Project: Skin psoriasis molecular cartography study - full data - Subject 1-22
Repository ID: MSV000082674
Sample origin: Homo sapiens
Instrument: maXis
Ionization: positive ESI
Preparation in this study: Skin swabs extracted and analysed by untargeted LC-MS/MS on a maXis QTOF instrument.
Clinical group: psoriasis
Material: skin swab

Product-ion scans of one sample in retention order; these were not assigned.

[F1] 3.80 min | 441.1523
strong (>30%): 441.157
medium (5-30%): 107.084 165.050 189.168 243.145 263.129 281.240 299.090 317.054 390.202 395.222 413.180 415.269 422.433 439.194 439.228 439.290
weak (<5%): 411.117

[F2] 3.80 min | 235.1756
strong (>30%): 155.069 177.094 212.948 212.990 225.115
medium (5-30%): 205.085

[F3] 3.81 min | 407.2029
strong (>30%): 151.039 165.058 165.096 242.000 246.129 246.158 251.133 265.080 265.146 296.154 302.092 312.135 389.189 390.245 405.231

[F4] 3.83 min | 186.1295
strong (>30%): 163.115 181.126 186.130
medium (5-30%): 85.046 99.057 109.090 127.084 135.091 145.102 159.088 162.107 164.120 181.951 182.117

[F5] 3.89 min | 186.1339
strong (>30%): 163.114 181.125 186.131
medium (5-30%): 89.043 113.046 145.101 147.096 161.098 163.023 163.070 164.119
weak (<5%): 138.135 161.981 162.998 163.813 166.109 177.004 182.118 182.137

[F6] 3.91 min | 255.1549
strong (>30%): 167.085
medium (5-30%): 170.039 172.055 194.110 237.139 239.208 239.236 255.155

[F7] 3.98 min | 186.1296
strong (>30%): 163.114 181.125 186.130
medium (5-30%): 127.096 145.106 164.116 182.126
weak (<5%): 75.025 78.006 97.099 114.976 125.027 146.108 167.105 169.088 173.986 180.024 181.948

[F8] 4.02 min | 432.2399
strong (>30%): 126.099 159.076 173.059 187.123 188.158 189.113 212.139 215.114 227.119 240.102 241.108 256.100 304.110 377.273 381.236 388.144 413.248 416.147
medium (5-30%): 281.139

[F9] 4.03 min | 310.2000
strong (>30%): 310.198
medium (5-30%): 97.064 100.073 123.011 151.077 152.079 153.088 159.101 167.075 173.122 183.077 197.122 209.154 267.042 287.081 293.205 295.156

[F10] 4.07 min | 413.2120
strong (>30%): 413.217
medium (5-30%): 143.993 194.983 239.122 249.150 255.127 257.113 281.105 309.135 309.193 346.139 351.093 397.183 411.209
weak (<5%): 123.872

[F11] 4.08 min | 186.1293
strong (>30%): 163.113 181.125 186.131
medium (5-30%): 107.053 127.095 145.102 164.122
weak (<5%): 75.026 95.013 99.061 121.098 129.091 141.130 142.122 146.110 176.981 182.120

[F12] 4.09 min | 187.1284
strong (>30%): 163.114
medium (5-30%): 93.035 97.049 164.121 181.122 181.946 187.131
weak (<5%): 145.107 182.192 182.938

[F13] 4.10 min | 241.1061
strong (>30%): 241.105
medium (5-30%): 215.057 233.121

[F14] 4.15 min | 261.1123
strong (>30%): 119.085 151.078 178.987
medium (5-30%): 107.066

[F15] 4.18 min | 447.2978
strong (>30%): 85.068 112.106 127.116 139.052 159.099 161.058 174.066 218.987 233.149 235.070 263.081 289.216 293.141 295.157 303.187 375.105 413.231 419.218 431.270 445.279
medium (5-30%): 235.973 321.048 351.099 404.965 412.476 418.120 445.225

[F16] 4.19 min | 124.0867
strong (>30%): 124.085
medium (5-30%): 116.970

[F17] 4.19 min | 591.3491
strong (>30%): 278.192
medium (5-30%): 85.065 163.083 183.069 192.098 195.147 207.070 218.111 233.135 259.056 279.185 280.192 287.011 304.154 309.120 367.127 369.099 379.203 451.187 514.162 537.208 546.180 589.290
weak (<5%): 278.088 289.014 341.233 448.260 537.289 537.336 538.276 576.342

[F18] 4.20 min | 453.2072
strong (>30%): 451.280 453.211
medium (5-30%): 143.102 177.095 193.116 205.103 209.076 243.076 248.143 251.121 265.106 276.159 305.181 331.222 335.182 335.669 336.743 367.853 393.118 400.994 413.116 423.157 431.139 432.270 437.219 437.435 450.265 451.189 451.222
weak (<5%): 337.777

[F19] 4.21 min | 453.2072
strong (>30%): 207.142 251.124 278.304 358.042 393.221 451.283 453.204
medium (5-30%): 115.067 153.052 181.028 183.103 192.867 287.049 295.148 309.165 335.182 354.233 370.907 398.227 401.261 419.259 451.232

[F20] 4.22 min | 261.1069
strong (>30%): 261.105
medium (5-30%): 106.051 201.041 244.088 244.124 259.137

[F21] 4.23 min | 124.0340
strong (>30%): 124.086
medium (5-30%): 123.090 123.112 124.038

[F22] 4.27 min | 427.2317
strong (>30%): 427.229
medium (5-30%): 117.091 239.124 242.124 303.035 311.186 425.261
weak (<5%): 107.047 120.080 159.083 175.031 202.000 246.923 253.190 303.195 355.098 374.987 377.019 389.270 391.203 391.462 391.832 393.210 395.235 405.108 422.849 424.912 425.185 425.223 425.303

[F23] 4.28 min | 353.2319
strong (>30%): 353.228
medium (5-30%): 195.074 197.133 197.933 209.152 260.087 273.193 323.078 335.821 336.182 351.225
weak (<5%): 350.093

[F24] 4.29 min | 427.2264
strong (>30%): 427.232
medium (5-30%): 164.110 177.061 217.145 221.152 228.129 245.149 267.075 271.168 308.057 324.259 325.257 362.223 378.095 384.200 408.084 408.234 411.235 411.307 425.131 425.172 425.250
weak (<5%): 190.073

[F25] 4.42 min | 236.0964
strong (>30%): 86.094 97.990 100.987 143.047 159.007 175.074 191.025 207.054 218.104 236.093

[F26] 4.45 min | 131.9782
strong (>30%): 86.094 88.011 90.902
medium (5-30%): 86.907

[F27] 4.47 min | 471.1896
strong (>30%): 301.099 471.195
medium (5-30%): 99.049 139.112 149.092 177.117 189.114 197.794 205.151 227.074 240.998 250.077 263.083 264.084 267.099 283.098 306.995 317.137 319.104 329.176 330.079 336.074 351.227 359.243 365.066 387.085 415.002 424.142 429.033 436.270 437.121 439.259 457.244 469.129 469.263 469.287

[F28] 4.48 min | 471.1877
strong (>30%): 471.190
medium (5-30%): 103.052 107.046 111.076 139.114 189.109 200.115 205.061 227.141 241.075 275.165 288.157 301.092 333.176 352.123 358.151 403.007 413.142 425.998 453.312 469.272
weak (<5%): 193.124

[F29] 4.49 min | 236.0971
strong (>30%): 86.097 207.051 220.147 231.932 234.027
medium (5-30%): 217.028

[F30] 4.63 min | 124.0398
strong (>30%): 124.036 124.086
medium (5-30%): 123.055 124.494
